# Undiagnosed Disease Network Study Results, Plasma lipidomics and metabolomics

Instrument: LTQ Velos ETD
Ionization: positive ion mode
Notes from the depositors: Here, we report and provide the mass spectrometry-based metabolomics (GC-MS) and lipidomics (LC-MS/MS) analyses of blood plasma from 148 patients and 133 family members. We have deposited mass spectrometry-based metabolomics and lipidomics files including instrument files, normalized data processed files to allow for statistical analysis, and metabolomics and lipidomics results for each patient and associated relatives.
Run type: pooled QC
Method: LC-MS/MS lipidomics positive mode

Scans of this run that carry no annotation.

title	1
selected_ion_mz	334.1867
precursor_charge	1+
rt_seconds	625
# m/e | Abundance
99.0569 | 196
101.1031 | 224
109.0732 | 122
113.1334 | 179
115.0749 | 236
123.1469 | 182
131.0976 | 104
141.1441 | 124
149.0645 | 130
157.1299 | 170
167.2085 | 169
169.2012 | 195
171.1692 | 247
215.2174 | 147
274.2405 | 99
299.1022 | 261
316.2641 | 723
317.2298 | 999

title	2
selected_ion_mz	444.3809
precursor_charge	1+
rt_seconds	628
# m/e | Abundance
123.1251 | 41
277.1498 | 44
311.3354 | 513
312.2731 | 41
313.2792 | 35
325.1177 | 127
356.3199 | 41
366.3973 | 48
367.2815 | 62
381.2549 | 82
384.2724 | 77
385.3264 | 36
399.3756 | 70
400.2807 | 35
408.0935 | 49
409.1942 | 217
426.4240 | 273
427.2890 | 999

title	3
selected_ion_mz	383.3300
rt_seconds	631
# m/e | Abundance
123.0226 | 104
137.0307 | 101
157.1754 | 73
163.1741 | 75
181.0697 | 56
239.1366 | 102
247.2604 | 77
251.0254 | 100
253.1119 | 192
267.2034 | 70
295.1304 | 203
309.2376 | 93
323.1335 | 175
325.0959 | 74
337.3465 | 77
347.2837 | 103
365.2381 | 999
366.1657 | 66

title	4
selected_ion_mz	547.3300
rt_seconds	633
# m/e | Abundance
415.3405 | 76
416.6880 | 60
417.3423 | 130
428.3912 | 63
447.3075 | 64
459.3488 | 126
486.5907 | 61
487.3231 | 280
489.3991 | 133
501.2331 | 94
503.3141 | 98
511.4951 | 118
512.3363 | 102
515.4962 | 80
528.5898 | 395
529.4724 | 999
530.3579 | 490
538.7714 | 74

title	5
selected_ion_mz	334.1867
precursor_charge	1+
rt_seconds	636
# m/e | Abundance
97.0826 | 63
99.0650 | 41
101.0578 | 44
149.1256 | 38
157.1116 | 39
170.1709 | 41
191.1840 | 38
215.1532 | 51
224.2840 | 75
238.2963 | 81
240.2398 | 52
250.2009 | 68
252.2878 | 59
264.2297 | 65
278.3202 | 69
299.3185 | 216
316.3009 | 135
317.3040 | 999

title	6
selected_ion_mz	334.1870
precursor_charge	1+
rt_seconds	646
# m/e | Abundance
97.0527 | 68
99.0654 | 47
109.0806 | 99
113.1364 | 87
115.1278 | 57
141.1457 | 51
149.0260 | 87
157.0506 | 112
165.1548 | 45
167.0662 | 76
169.1073 | 79
171.1866 | 99
215.1818 | 59
226.2799 | 48
238.2427 | 49
299.2578 | 173
316.2637 | 249
317.2053 | 999

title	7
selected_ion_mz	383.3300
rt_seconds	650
# m/e | Abundance
123.1466 | 98
137.0254 | 75
157.1624 | 78
163.1428 | 76
209.1299 | 73
237.1649 | 56
239.1806 | 80
247.2607 | 92
251.1456 | 95
253.1071 | 210
269.1191 | 59
295.1466 | 177
309.1571 | 93
323.1427 | 207
325.1450 | 81
337.2888 | 117
347.2135 | 114
365.2607 | 999

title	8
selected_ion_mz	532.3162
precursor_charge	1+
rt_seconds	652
# m/e | Abundance
245.2607 | 35
363.3962 | 36
403.2527 | 79
417.1177 | 45
419.2109 | 36
445.2861 | 71
456.2698 | 43
459.3808 | 40
473.3360 | 178
475.2122 | 134
487.4865 | 46
489.3125 | 80
496.5068 | 40
497.4315 | 181
498.3344 | 85
515.3470 | 999
516.3353 | 251
524.8223 | 223

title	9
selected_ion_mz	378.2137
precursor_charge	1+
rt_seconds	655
# m/e | Abundance
99.0928 | 484
101.1356 | 217
111.0816 | 183
113.1450 | 264
115.0856 | 338
123.1500 | 191
137.0772 | 84
141.1613 | 144
157.0900 | 402
195.1154 | 93
231.0609 | 80
248.1349 | 303
290.2567 | 104
311.2940 | 77
318.2802 | 228
343.2846 | 165
360.2845 | 999
361.2678 | 808

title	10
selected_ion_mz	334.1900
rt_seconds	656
# m/e | Abundance
97.0918 | 93
99.0795 | 72
113.1415 | 75
115.0042 | 85
123.1416 | 80
149.0164 | 85
155.1568 | 50
157.1398 | 56
169.1576 | 97
171.1180 | 116
215.0980 | 99
257.2243 | 67
274.1660 | 66
278.3321 | 58
298.3554 | 55
299.2178 | 166
316.2463 | 207
317.2428 | 999

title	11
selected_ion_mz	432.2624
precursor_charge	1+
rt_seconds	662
# m/e | Abundance
303.2787 | 58
311.3622 | 78
313.3549 | 178
319.2137 | 60
321.0552 | 102
322.9275 | 63
345.2426 | 81
356.2420 | 50
373.1935 | 153
375.3117 | 79
387.2505 | 134
389.2750 | 90
397.3025 | 160
398.2662 | 65
405.4347 | 49
414.4937 | 129
415.3575 | 999
416.2346 | 716

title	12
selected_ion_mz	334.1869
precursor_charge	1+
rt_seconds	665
# m/e | Abundance
99.1105 | 203
111.0505 | 92
113.1488 | 96
115.1135 | 144
123.1295 | 135
149.1195 | 164
157.2011 | 169
169.1347 | 210
171.1194 | 193
215.1714 | 160
236.2505 | 57
257.2045 | 53
274.2042 | 70
276.1730 | 69
278.2055 | 57
299.2318 | 259
316.3471 | 341
317.2453 | 999

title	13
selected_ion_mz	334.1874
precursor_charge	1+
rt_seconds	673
# m/e | Abundance
99.1139 | 130
109.1247 | 110
111.1098 | 107
113.1110 | 165
123.1046 | 95
125.1186 | 77
141.1449 | 72
149.1699 | 112
157.1723 | 133
167.1458 | 95
169.1787 | 190
171.1659 | 158
215.2081 | 139
257.2165 | 81
274.2489 | 155
299.2203 | 249
316.3704 | 402
317.2581 | 999

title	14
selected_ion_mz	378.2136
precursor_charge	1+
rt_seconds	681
# m/e | Abundance
97.0805 | 308
99.1233 | 466
101.1325 | 182
111.1151 | 257
113.1020 | 271
115.0554 | 304
123.0602 | 281
141.1448 | 182
157.1609 | 322
159.1393 | 113
248.1155 | 261
318.2110 | 269
320.2390 | 133
332.3857 | 115
343.2536 | 273
359.3030 | 200
360.2474 | 939
361.2528 | 999

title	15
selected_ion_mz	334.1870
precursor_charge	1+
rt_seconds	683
# m/e | Abundance
97.0407 | 229
99.0630 | 153
101.0813 | 265
109.0691 | 142
111.0309 | 129
113.0403 | 183
115.0318 | 153
123.1512 | 125
141.1763 | 84
149.1277 | 178
157.1581 | 143
167.0606 | 87
169.1231 | 189
171.1816 | 291
215.1824 | 187
299.2362 | 222
316.2068 | 570
317.1898 | 999

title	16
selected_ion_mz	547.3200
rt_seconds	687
# m/e | Abundance
97.0649 | 546
99.0440 | 433
109.1014 | 522
111.0807 | 419
113.0599 | 900
115.0757 | 449
121.1016 | 606
123.0418 | 889
123.0800 | 581
123.1171 | 588
133.0862 | 986
137.0575 | 403
177.1122 | 411
197.0786 | 494
255.1208 | 583
489.4340 | 527
528.5186 | 711
529.5085 | 999

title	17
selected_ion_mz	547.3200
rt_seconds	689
# m/e | Abundance
389.2671 | 50
403.3036 | 61
415.2072 | 63
417.3028 | 178
447.3138 | 64
458.5572 | 53
459.3283 | 103
485.5082 | 56
487.2493 | 205
489.3568 | 188
501.2525 | 134
502.5385 | 61
503.3973 | 93
511.3255 | 102
512.2360 | 134
528.5484 | 349
529.4676 | 999
530.3813 | 354

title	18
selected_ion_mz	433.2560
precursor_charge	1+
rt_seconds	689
# m/e | Abundance
123.0052 | 52
289.1967 | 56
303.2169 | 80
311.2615 | 53
313.2272 | 120
318.9533 | 74
321.1310 | 63
345.0026 | 127
371.2604 | 66
373.3256 | 165
375.2609 | 119
387.2516 | 138
389.3022 | 91
397.4214 | 107
398.3169 | 90
414.4438 | 55
415.2801 | 999
416.2968 | 806

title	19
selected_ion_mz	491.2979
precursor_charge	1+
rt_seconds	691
# m/e | Abundance
291.1313 | 83
305.1930 | 79
361.2390 | 105
377.1909 | 98
379.2028 | 106
403.2140 | 195
429.4384 | 96
431.2008 | 356
433.3314 | 149
445.3585 | 102
447.3913 | 100
455.4373 | 124
456.2654 | 103
459.4355 | 86
472.5056 | 218
473.3738 | 999
474.3815 | 321
482.8663 | 84

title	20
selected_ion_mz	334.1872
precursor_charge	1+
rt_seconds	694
# m/e | Abundance
97.0986 | 274
99.0600 | 222
101.1339 | 247
109.0799 | 88
111.0696 | 93
113.0667 | 197
115.0163 | 253
149.0643 | 121
157.1310 | 225
167.1177 | 100
169.1341 | 218
171.0943 | 321
215.1373 | 211
274.0734 | 145
292.2460 | 106
299.1711 | 163
316.2870 | 649
317.1642 | 999

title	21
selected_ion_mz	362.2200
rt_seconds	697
# m/e | Abundance
95.0571 | 45
97.1356 | 129
99.0744 | 143
101.1087 | 96
113.1314 | 111
115.0650 | 74
123.1664 | 82
132.1516 | 62
141.1485 | 43
157.1571 | 130
181.1508 | 46
285.2373 | 41
287.2447 | 39
302.1302 | 117
317.2624 | 57
327.2005 | 113
344.1112 | 296
345.1764 | 999

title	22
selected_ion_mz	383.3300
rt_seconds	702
# m/e | Abundance
123.0204 | 116
137.0588 | 106
209.0083 | 83
211.1087 | 71
239.1743 | 83
247.2491 | 81
251.1348 | 88
253.0876 | 217
269.1803 | 77
295.1347 | 220
309.2366 | 91
323.2072 | 999
324.2382 | 189
325.1952 | 72
337.2513 | 97
341.1728 | 125
347.3218 | 96
365.2656 | 867

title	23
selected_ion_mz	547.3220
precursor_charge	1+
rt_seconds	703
# m/e | Abundance
267.2712 | 56
359.2464 | 54
377.1626 | 51
417.2880 | 170
433.3190 | 90
435.2523 | 54
459.4172 | 109
485.4023 | 79
487.3225 | 253
489.3434 | 186
501.4239 | 62
503.4392 | 101
511.5530 | 95
512.3865 | 128
515.4610 | 60
528.7017 | 355
529.5266 | 999
530.3953 | 357

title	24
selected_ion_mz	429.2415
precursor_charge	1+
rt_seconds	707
# m/e | Abundance
122.8886 | 124
239.1632 | 116
255.1237 | 110
283.1816 | 125
297.1847 | 119
299.0698 | 283
309.2560 | 279
311.2868 | 608
312.2793 | 157
318.9511 | 120
341.0505 | 758
369.1778 | 420
371.2201 | 138
383.3095 | 142
393.2845 | 222
410.3127 | 187
411.2429 | 999
412.2800 | 370

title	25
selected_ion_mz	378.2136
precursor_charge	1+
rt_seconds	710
# m/e | Abundance
97.1336 | 250
99.1107 | 616
101.1311 | 178
113.0458 | 205
115.0935 | 303
123.0948 | 243
139.1094 | 117
141.1330 | 211
157.0390 | 374
248.1953 | 213
290.2142 | 117
318.3967 | 151
332.2522 | 105
342.1330 | 134
343.1845 | 224
359.3482 | 195
360.3655 | 999
361.1969 | 697

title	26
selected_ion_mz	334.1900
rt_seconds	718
# m/e | Abundance
97.1212 | 302
99.0237 | 119
101.0979 | 242
109.1421 | 156
113.1235 | 257
115.0714 | 272
141.0591 | 136
149.0833 | 215
157.1164 | 280
167.0750 | 129
169.1473 | 280
171.0109 | 233
204.1599 | 101
215.0726 | 219
274.2932 | 100
299.1361 | 274
316.2161 | 657
317.1404 | 999

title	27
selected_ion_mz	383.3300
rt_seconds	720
# m/e | Abundance
123.0896 | 100
137.1223 | 113
157.0957 | 94
163.1775 | 77
195.0130 | 68
225.0696 | 68
239.1366 | 112
247.2317 | 116
251.1060 | 67
253.1274 | 205
267.1431 | 84
295.1040 | 208
309.1063 | 69
323.1735 | 206
325.2009 | 88
337.2239 | 109
347.1857 | 116
365.2758 | 999

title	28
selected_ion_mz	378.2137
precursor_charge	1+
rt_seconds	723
# m/e | Abundance
97.0454 | 323
99.0907 | 523
101.1364 | 188
111.0354 | 290
112.9606 | 393
115.1061 | 425
141.1472 | 177
157.0543 | 589
195.1843 | 171
248.1648 | 243
290.2476 | 176
318.1494 | 315
319.2297 | 166
342.3818 | 155
343.1709 | 303
359.3200 | 373
360.2731 | 999
361.1762 | 942

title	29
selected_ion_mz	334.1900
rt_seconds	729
# m/e | Abundance
97.0952 | 262
99.0730 | 99
109.1154 | 168
111.0042 | 113
113.1205 | 94
115.0612 | 204
141.1469 | 115
149.0356 | 141
157.1463 | 210
167.0405 | 127
169.1374 | 119
171.1697 | 175
187.1834 | 114
215.1364 | 246
271.0841 | 109
299.2123 | 202
316.1604 | 604
317.1661 | 999

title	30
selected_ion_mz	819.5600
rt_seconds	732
# m/e | Abundance
163.1124 | 284
164.1157 | 136
184.0741 | 92
219.1754 | 999
220.1787 | 741
221.1818 | 151

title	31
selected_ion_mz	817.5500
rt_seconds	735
# m/e | Abundance
219.1841 | 73
576.3047 | 653
632.3041 | 999
632.9586 | 37
688.4408 | 219

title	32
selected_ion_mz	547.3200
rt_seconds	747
# m/e | Abundance
305.1599 | 52
307.2225 | 53
341.2926 | 49
415.2869 | 55
417.2315 | 198
443.2835 | 67
447.2766 | 50
459.3668 | 108
473.1866 | 50
487.2469 | 253
489.2750 | 142
503.3162 | 90
511.3914 | 113
512.3174 | 128
515.4787 | 55
528.6797 | 451
529.4911 | 999
530.3888 | 460

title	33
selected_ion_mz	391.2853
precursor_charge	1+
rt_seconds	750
# m/e | Abundance
71.0905 | 159
97.1167 | 56
99.0124 | 86
113.0729 | 414
149.0251 | 999
150.0142 | 520
157.0526 | 62
167.0105 | 172
168.0037 | 122
261.1953 | 88
262.1378 | 234
279.1290 | 424
280.1439 | 988
357.1703 | 118
373.3163 | 75
374.3390 | 307
375.2523 | 418
391.2908 | 645

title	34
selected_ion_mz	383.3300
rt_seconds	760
# m/e | Abundance
123.1286 | 102
137.1469 | 88
157.2040 | 87
163.1203 | 75
197.1473 | 90
225.2360 | 69
239.2834 | 86
247.2602 | 107
253.1588 | 253
257.3049 | 71
267.1075 | 64
271.1945 | 72
295.1635 | 183
309.1403 | 68
323.1951 | 200
337.2660 | 102
347.2313 | 115
365.2753 | 999

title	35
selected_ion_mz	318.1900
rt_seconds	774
# m/e | Abundance
95.1144 | 52
97.0520 | 133
99.0400 | 213
101.1104 | 67
109.0712 | 63
113.1218 | 50
115.1109 | 82
125.1161 | 57
127.0151 | 41
137.1301 | 40
157.0417 | 336
169.0730 | 107
183.2186 | 51
241.1665 | 37
243.0511 | 72
283.0627 | 161
300.2773 | 128
301.1565 | 999

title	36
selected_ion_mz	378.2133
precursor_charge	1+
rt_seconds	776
# m/e | Abundance
99.0356 | 424
101.0705 | 239
111.1501 | 176
113.1135 | 217
115.0445 | 383
123.0941 | 190
139.0584 | 122
141.0830 | 223
157.0895 | 490
159.1408 | 121
171.1354 | 130
195.2336 | 129
248.2022 | 282
318.3090 | 203
343.2041 | 173
359.3686 | 234
360.3407 | 891
361.1832 | 999

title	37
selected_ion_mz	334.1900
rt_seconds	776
# m/e | Abundance
97.1315 | 276
98.9809 | 159
101.1395 | 273
109.1265 | 146
113.1420 | 167
115.0167 | 364
123.1339 | 134
149.0791 | 169
157.0420 | 228
167.1652 | 166
169.1064 | 253
171.0252 | 243
215.1068 | 231
274.0490 | 182
298.1471 | 135
299.1761 | 192
316.1973 | 677
317.2294 | 999

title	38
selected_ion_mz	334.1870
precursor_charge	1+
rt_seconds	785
# m/e | Abundance
97.0373 | 209
99.0544 | 171
101.1009 | 274
109.0906 | 87
111.0464 | 149
112.9648 | 166
115.0644 | 230
127.0440 | 107
149.0456 | 130
157.1481 | 211
167.0506 | 134
169.1523 | 121
171.1281 | 279
215.1442 | 238
271.1978 | 101
299.1782 | 261
316.2593 | 524
317.1500 | 999

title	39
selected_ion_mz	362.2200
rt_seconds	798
# m/e | Abundance
95.0606 | 74
97.0311 | 172
99.0537 | 210
101.0554 | 110
111.1052 | 82
113.0141 | 169
115.0964 | 100
123.1357 | 74
157.1236 | 153
181.1484 | 68
232.2135 | 68
243.2455 | 64
260.2196 | 79
303.2193 | 68
327.0761 | 197
343.2302 | 75
344.2328 | 426
345.1515 | 999

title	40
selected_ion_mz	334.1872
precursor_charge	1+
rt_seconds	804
# m/e | Abundance
97.0571 | 255
99.1156 | 87
101.0904 | 242
109.0139 | 160
113.0377 | 188
115.0130 | 230
123.0863 | 140
125.1503 | 100
149.0722 | 224
157.1159 | 94
169.0835 | 271
171.1596 | 250
215.2006 | 180
257.1532 | 101
274.1226 | 123
299.0916 | 154
316.1651 | 504
317.2005 | 999

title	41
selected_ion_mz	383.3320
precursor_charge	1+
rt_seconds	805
# m/e | Abundance
122.9980 | 78
137.0656 | 80
157.1813 | 103
163.1317 | 81
197.1294 | 58
225.2122 | 53
239.1792 | 75
247.2512 | 101
251.1861 | 53
253.1860 | 161
267.1915 | 67
283.2210 | 75
295.1438 | 173
309.1661 | 59
323.2229 | 239
337.2611 | 108
347.3758 | 72
365.2786 | 999

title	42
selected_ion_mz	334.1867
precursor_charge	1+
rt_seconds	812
# m/e | Abundance
97.0695 | 271
109.0760 | 160
113.0326 | 176
131.1237 | 87
141.0836 | 79
149.0416 | 140
155.0522 | 104
157.1870 | 120
167.1200 | 148
169.0618 | 226
171.0951 | 219
215.1868 | 235
274.1948 | 123
290.3501 | 91
292.1797 | 78
299.1621 | 112
316.2406 | 465
317.1286 | 999

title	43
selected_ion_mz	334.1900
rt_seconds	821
# m/e | Abundance
97.1128 | 316
101.0674 | 251
109.1036 | 126
113.0729 | 291
115.1224 | 260
123.1234 | 101
149.1834 | 141
155.1953 | 125
157.0949 | 284
167.1294 | 116
169.2105 | 233
171.1823 | 263
215.1122 | 274
257.2127 | 98
274.2299 | 186
299.1588 | 193
316.2440 | 667
317.2188 | 999

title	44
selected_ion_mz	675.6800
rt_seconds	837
# m/e | Abundance
184.0740 | 999
185.0779 | 257
186.0784 | 112
321.3163 | 56
338.3434 | 203

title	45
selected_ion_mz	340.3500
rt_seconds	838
# m/e | Abundance
199.2059 | 30
303.3307 | 37
304.3520 | 90
305.3296 | 468
323.3945 | 999

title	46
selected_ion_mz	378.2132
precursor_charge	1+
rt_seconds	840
# m/e | Abundance
97.0174 | 350
99.0346 | 561
101.1395 | 332
113.0924 | 263
115.1408 | 335
123.1548 | 192
141.0574 | 280
154.9675 | 236
157.0928 | 436
195.1412 | 145
248.1721 | 160
290.2222 | 164
317.9584 | 328
342.1741 | 133
343.1890 | 278
359.3763 | 212
360.2673 | 999
361.2135 | 931

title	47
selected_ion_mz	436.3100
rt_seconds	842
# m/e | Abundance
321.0624 | 36
376.2995 | 999
377.2639 | 67
391.2830 | 187
394.2322 | 38
401.2589 | 33
417.6541 | 53
418.4357 | 126
419.2794 | 102

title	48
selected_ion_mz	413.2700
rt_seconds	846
# m/e | Abundance
170.9732 | 65
209.1527 | 62
223.0634 | 52
255.2448 | 49
267.2363 | 40
269.2515 | 42
283.1350 | 111
301.1058 | 999
313.0917 | 327
325.1479 | 88
339.1987 | 40
353.1960 | 97
355.3099 | 46
367.2539 | 50
377.2507 | 48
394.3077 | 54
395.2664 | 347
396.1805 | 67

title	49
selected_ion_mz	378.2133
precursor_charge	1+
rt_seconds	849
# m/e | Abundance
97.1209 | 292
99.0245 | 554
101.1404 | 320
111.1038 | 222
113.1298 | 289
115.0351 | 392
123.0931 | 228
141.1274 | 180
142.1135 | 140
157.0505 | 451
195.1503 | 171
248.1748 | 279
318.2466 | 252
342.3343 | 153
343.1098 | 252
359.3269 | 233
360.2913 | 954
361.1694 | 999

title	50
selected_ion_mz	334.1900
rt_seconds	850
# m/e | Abundance
97.0823 | 423
99.1041 | 215
101.1254 | 221
109.1357 | 162
111.1423 | 185
113.1184 | 250
115.1262 | 257
123.1447 | 143
149.1730 | 304
157.0888 | 165
167.1118 | 121
169.0918 | 310
171.1567 | 296
215.2326 | 189
274.1964 | 119
299.1446 | 178
316.2793 | 798
317.1843 | 999

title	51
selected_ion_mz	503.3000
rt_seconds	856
# m/e | Abundance
255.1672 | 108
265.2998 | 97
281.2120 | 83
327.2159 | 86
371.2433 | 93
373.2556 | 149
387.2281 | 76
415.0869 | 217
443.2253 | 323
445.2921 | 206
457.5087 | 105
459.2929 | 157
467.4236 | 99
468.3845 | 114
484.5923 | 123
485.4091 | 999
486.4456 | 717
495.0338 | 102

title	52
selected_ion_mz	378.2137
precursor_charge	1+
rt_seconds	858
# m/e | Abundance
99.0447 | 505
109.0711 | 126
111.1021 | 218
113.1368 | 212
123.0722 | 203
125.0741 | 166
142.1141 | 136
153.1415 | 140
157.1400 | 331
159.0850 | 109
248.1901 | 226
315.1745 | 119
318.2603 | 256
342.3054 | 118
343.2285 | 192
359.4024 | 286
360.3041 | 999
361.2036 | 958

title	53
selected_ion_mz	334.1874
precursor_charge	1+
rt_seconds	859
# m/e | Abundance
101.0382 | 213
109.1077 | 68
111.1102 | 78
113.0995 | 242
115.1117 | 202
123.0271 | 71
149.0103 | 143
157.1155 | 163
167.1936 | 136
169.0755 | 232
171.1185 | 203
183.1465 | 66
204.2159 | 102
215.0992 | 110
274.2200 | 110
299.2263 | 156
316.2213 | 544
317.2559 | 999

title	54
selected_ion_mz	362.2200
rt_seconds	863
# m/e | Abundance
97.1021 | 199
99.1292 | 136
101.0908 | 52
111.0484 | 89
113.1033 | 112
115.1456 | 99
123.1380 | 65
141.1116 | 49
157.1523 | 101
232.2259 | 43
243.2618 | 63
302.2490 | 73
317.2659 | 42
326.3646 | 43
327.1870 | 140
343.2156 | 58
344.2730 | 327
345.1593 | 999

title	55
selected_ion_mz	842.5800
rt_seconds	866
# m/e | Abundance
184.0698 | 316
281.0544 | 218
297.3461 | 185
351.1050 | 213
454.2685 | 181
494.5074 | 324
522.1995 | 184
556.2972 | 194
600.5402 | 181
712.6586 | 802
722.6435 | 178
781.6434 | 324
782.5944 | 999
783.6207 | 598
799.3144 | 189
807.7252 | 235
824.6766 | 999
825.7189 | 483

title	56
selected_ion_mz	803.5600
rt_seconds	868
# m/e | Abundance
184.0740 | 170
203.1419 | 32
219.1752 | 999
220.1785 | 843
221.1816 | 179

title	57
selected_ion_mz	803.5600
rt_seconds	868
# m/e | Abundance
203.2155 | 71
204.1522 | 45
219.1691 | 999
220.1583 | 751
221.1170 | 205
729.6705 | 63
730.5765 | 124
785.4187 | 198
786.5012 | 613

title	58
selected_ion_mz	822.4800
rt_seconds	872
# m/e | Abundance
184.1629 | 47
386.2039 | 40
518.2573 | 46
548.4417 | 89
604.3680 | 999
662.0663 | 43
692.7400 | 42
724.1982 | 45
737.3080 | 55
759.6081 | 49
762.3777 | 161
763.5998 | 170
764.7100 | 60
766.5618 | 881
790.4161 | 40
795.5815 | 38
804.6158 | 339
805.7456 | 95

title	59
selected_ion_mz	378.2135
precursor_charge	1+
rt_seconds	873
# m/e | Abundance
97.0677 | 391
99.0605 | 633
100.9855 | 286
109.1221 | 164
111.0893 | 358
113.0208 | 331
115.0138 | 350
123.0816 | 220
157.0620 | 516
171.2177 | 157
248.1749 | 174
315.0066 | 186
318.0857 | 212
332.2923 | 175
343.2809 | 258
359.3214 | 212
360.2560 | 925
361.1706 | 999

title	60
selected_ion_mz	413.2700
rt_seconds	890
# m/e | Abundance
171.0613 | 47
189.1052 | 45
209.0970 | 67
223.1527 | 62
225.0454 | 46
255.1960 | 83
267.1713 | 55
269.2350 | 51
283.0875 | 136
301.1472 | 999
313.0939 | 431
325.1546 | 118
353.2194 | 71
367.1877 | 64
377.3194 | 66
394.3973 | 68
395.2645 | 329
396.3514 | 66
